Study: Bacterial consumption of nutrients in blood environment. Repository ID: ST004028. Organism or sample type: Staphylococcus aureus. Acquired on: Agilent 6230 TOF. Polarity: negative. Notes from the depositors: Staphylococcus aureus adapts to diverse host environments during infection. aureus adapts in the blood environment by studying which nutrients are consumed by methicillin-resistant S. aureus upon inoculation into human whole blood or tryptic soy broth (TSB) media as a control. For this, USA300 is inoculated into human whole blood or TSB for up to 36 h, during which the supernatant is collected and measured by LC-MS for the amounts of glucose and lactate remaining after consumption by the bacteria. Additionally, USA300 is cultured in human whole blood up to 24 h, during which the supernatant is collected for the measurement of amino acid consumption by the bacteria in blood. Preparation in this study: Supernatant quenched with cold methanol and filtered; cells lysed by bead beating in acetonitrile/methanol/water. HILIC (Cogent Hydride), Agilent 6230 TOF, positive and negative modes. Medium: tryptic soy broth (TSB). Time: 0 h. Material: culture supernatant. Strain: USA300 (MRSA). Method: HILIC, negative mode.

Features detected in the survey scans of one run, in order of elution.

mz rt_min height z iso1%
707.373 12.24 8.9e3 1 40
798.291 12.24 8.2e3 1 53
309.132 12.26 2.7e4 - -
740.332 12.26 2.5e4 1 44
273.155 12.26 2.3e4 - -
527.236 12.26 1.5e4 1 35
410.180 12.26 7.8e3 - -
511.254 12.26 7.3e3 - -
236.968 12.26 6.9e3 - -
693.333 12.28 1.2e4 1 51
366.152 12.28 6.7e3 - -
505.251 12.28 6.5e3 - -
546.278 12.31 1.4e4 1 37
829.384 12.31 8.3e3 1 59
631.328 12.31 7.8e3 1 44
134.890 12.33 3.7e4 1 13
1037.996 12.33 8.7e3 - -
145.923 12.33 7.7e3 - -
267.121 12.33 7.6e3 - -
959.989 12.34 6.6e3 - -
735.295 12.36 3.0e4 1 39
745.324 12.36 1.3e4 1 36
483.199 12.36 8.6e3 - -
793.255 12.36 8.4e3 1 40
182.030 12.36 7.1e3 - -
797.280 12.36 6.5e3 - -
915.434 12.38 9.0e3 1 59
155.865 12.38 7.7e3 - -
524.222 12.38 7.4e3 - -
937.417 12.38 7.2e3 1 54
775.303 12.38 6.6e3 1 54
257.818 12.39 2.2e4 - -
255.821 12.39 2.0e4 - -
163.895 12.39 1.4e4 - -
195.810 12.39 8.4e3 - -
309.086 12.41 2.8e4 1 16
197.807 12.41 1.3e4 - -
153.867 12.41 9.9e3 - -
134.865 12.43 4.6e4 - -
1080.604 12.43 2.0e4 1 56
387.102 12.43 1.8e4 - -
205.839 12.43 9.4e3 - -
207.835 12.43 8.2e3 - -
1138.564 12.43 6.7e3 1 66
132.867 12.44 4.4e4 - -
158.845 12.44 4.2e4 - -
166.832 12.44 2.4e4 1 17
259.815 12.44 8.4e3 - -
81.978 12.46 2.6e4 - -
232.925 12.46 7.5e3 - -
311.082 12.46 7.1e3 - -
136.866 12.48 1.6e4 - -
134.867 12.49 4.4e4 - -
83.975 12.49 1.0e4 - -
327.141 12.51 5.1e4 1 20
215.031 12.51 2.8e4 - -
310.150 12.51 2.1e4 - -
826.405 12.51 1.1e4 - -
264.145 12.51 7.4e3 - -
98.957 12.53 1.3e4 - -
521.247 12.53 6.4e3 - -
502.244 12.54 3.9e4 1 28
630.345 12.54 3.2e4 1 34
652.327 12.54 1.6e4 - -
164.944 12.56 3.8e4 - -
94.924 12.56 2.7e4 - -
136.863 12.56 1.5e4 - -
232.930 12.56 8.8e3 - -
335.057 12.58 3.0e4 - -
155.011 12.58 2.9e4 - -
413.065 12.58 2.1e4 - -
491.081 12.58 1.9e4 - -
132.950 12.58 1.8e4 - -
537.171 12.58 1.2e4 - -
217.030 12.58 1.1e4 - -
337.049 12.58 9.6e3 - -
415.061 12.58 9.0e3 - -
460.222 12.59 3.3e4 1 26
263.096 12.59 2.4e4 - -
157.009 12.59 1.1e4 - -
615.189 12.59 1.0e4 1 32
518.181 12.59 6.6e3 - -
305.077 12.61 4.0e4 1 13
92.927 12.61 3.5e4 - -
357.038 12.61 1.6e4 - -
129.975 12.61 1.2e4 - -
353.008 12.61 1.2e4 - -
121.943 12.61 8.9e3 - -
441.054 12.61 6.8e3 - -
306.927 12.63 8.6e3 - -
531.259 12.63 8.4e3 - -
498.177 12.64 9.9e3 - -
1021.634 12.64 8.6e3 - -
351.080 12.64 6.7e3 - -
743.334 12.66 8.3e3 - -
660.807 12.68 3.8e4 2 75
671.798 12.68 2.7e4 2 65
682.790 12.68 1.3e4 2 75
693.782 12.68 8.4e3 2 58
589.279 12.69 1.1e4 - -
1179.562 12.69 8.1e3 1 85
291.119 12.73 4.7e4 - -
444.209 12.73 2.4e4 1 27
799.377 12.73 1.2e4 - -
845.375 12.73 7.8e3 - -
515.318 12.74 5.7e4 1 27
659.372 12.74 5.7e4 1 39
520.254 12.74 5.3e4 1 30
801.409 12.74 4.9e4 1 44
629.361 12.74 4.3e4 - -
823.390 12.74 2.5e4 1 47
892.397 12.74 2.2e4 1 48
674.323 12.74 2.1e4 1 39
581.305 12.74 1.6e4 - -
1158.094 12.74 1.5e4 1 38
783.382 12.74 1.1e4 - -
542.241 12.74 9.8e3 - -
345.152 12.74 8.8e3 - -
586.391 12.76 2.2e4 - -
418.132 12.76 2.1e4 - -
340.115 12.76 1.5e4 - -
350.143 12.76 1.3e4 - -
557.294 12.76 9.6e3 - -
884.450 12.76 9.3e3 - -
639.296 12.76 9.1e3 - -
883.410 12.76 8.6e3 - -
381.224 12.78 2.5e4 - -
473.307 12.78 2.3e4 - -
435.243 12.78 1.6e4 1 25
511.277 12.78 1.6e4 - -
383.205 12.78 1.6e4 - -
422.252 12.78 1.5e4 - -
417.200 12.78 1.4e4 - -
375.064 12.78 1.2e4 - -
525.280 12.78 1.1e4 1 45
523.297 12.78 6.5e3 - -
431.217 12.79 4.9e4 1 27
410.216 12.79 4.1e4 1 24
309.169 12.79 2.6e4 - -
374.068 12.79 2.4e4 - -
273.192 12.79 2.1e4 - -
154.972 12.79 2.0e4 - -
475.286 12.79 2.0e4 - -
579.324 12.79 1.7e4 1 41
387.185 12.79 1.1e4 - -
389.169 12.79 9.4e3 - -
311.166 12.79 8.8e3 - -
479.273 12.79 6.7e3 - -
446.192 12.81 2.8e4 1 19
550.257 12.81 1.4e4 - -
90.130 12.81 1.3e4 - -
606.288 12.81 1.2e4 - -
593.340 12.81 1.0e4 - -
380.205 12.81 7.7e3 - -
772.404 12.81 6.9e3 - -
204.969 12.83 1.6e4 - -
217.031 12.83 7.3e3 - -
137.001 12.83 6.5e3 - -
225.059 12.83 6.4e3 - -
170.832 12.84 3.3e4 - -
172.830 12.84 2.8e4 - -
168.835 12.84 2.3e4 - -
174.828 12.84 1.3e4 - -
126.954 12.84 7.1e3 - -
805.430 12.86 2.4e4 1 42
528.269 12.86 1.4e4 1 33
434.227 12.86 1.0e4 - -
677.370 12.86 7.3e3 - -
758.438 12.86 7.1e3 1 53
574.190 12.88 1.7e4 1 33
754.330 12.88 1.2e4 1 40
705.232 12.89 8.1e3 - -
388.174 12.89 6.8e3 - -
757.456 12.94 9.5e3 - -
399.236 12.96 8.0e3 - -
663.267 12.98 7.8e3 - -
1011.507 12.99 2.3e4 1 55
485.226 12.99 1.5e4 1 35
838.453 12.99 9.0e3 2 129
1033.490 13.01 1.6e4 - -
210.958 13.04 1.4e4 - -
781.423 13.06 1.6e4 1 46
885.504 13.09 8.7e3 - -
757.446 13.11 4.1e4 1 44
168.948 13.11 1.6e4 - -
152.979 13.11 7.2e3 - -
196.943 13.13 2.7e4 - -
592.276 13.13 7.4e3 2 57
246.946 13.14 2.6e4 - -
236.963 13.14 1.1e4 - -
622.284 13.14 9.8e3 1 38
298.049 13.14 7.1e3 - -
228.967 13.16 5.8e4 - -
324.941 13.16 2.4e4 1 14
90.131 13.16 1.3e4 - -
198.943 13.16 1.2e4 - -
222.983 13.16 8.3e3 - -
214.960 13.19 1.4e4 - -
290.941 13.23 4.7e4 1 15
258.954 13.23 1.9e4 - -
